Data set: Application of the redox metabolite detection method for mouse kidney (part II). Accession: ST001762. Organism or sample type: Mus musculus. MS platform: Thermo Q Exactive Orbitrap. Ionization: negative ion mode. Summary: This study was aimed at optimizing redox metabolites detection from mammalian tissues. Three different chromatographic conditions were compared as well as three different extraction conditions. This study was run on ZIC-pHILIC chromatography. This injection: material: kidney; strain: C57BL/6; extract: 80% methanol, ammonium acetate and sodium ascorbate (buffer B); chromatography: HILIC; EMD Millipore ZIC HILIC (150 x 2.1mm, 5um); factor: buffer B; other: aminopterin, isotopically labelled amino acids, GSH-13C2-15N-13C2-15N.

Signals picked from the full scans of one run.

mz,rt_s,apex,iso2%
163.113,128,1.1e5,-
343.192,128,1.0e5,-
137.024,128,7.5e4,-
292.192,128,6.8e4,-
457.235,128,6.5e4,-
277.144,128,6.3e4,-
431.030,128,5.5e4,-
771.521,128,5.5e4,-
236.124,128,5.1e4,-
290.143,128,4.9e4,-
225.113,128,4.8e4,-
395.257,128,4.8e4,-
221.118,128,4.8e4,-
397.344,128,4.8e4,-
86.000,130,2.9e5,-
155.108,130,2.6e5,-
410.239,130,2.5e5,-
200.129,130,1.9e5,-
436.283,130,1.6e5,-
285.025,130,1.5e5,-
244.155,130,1.5e5,-
258.117,130,1.4e5,-
210.113,130,1.3e5,-
198.113,130,1.2e5,-
494.325,130,1.1e5,-
243.014,130,1.0e5,-
436.255,130,8.2e4,-
153.092,130,7.9e4,-
127.113,130,7.9e4,-
568.363,130,6.7e4,-
227.165,130,6.1e4,-
578.309,130,6.1e4,-
540.330,130,5.6e4,-
315.036,130,5.5e4,-
438.299,130,5.3e4,-
431.218,130,5.3e4,-
369.312,130,4.9e4,-
356.172,130,4.9e4,-
554.311,131,1.2e5,-
543.349,131,1.0e5,-
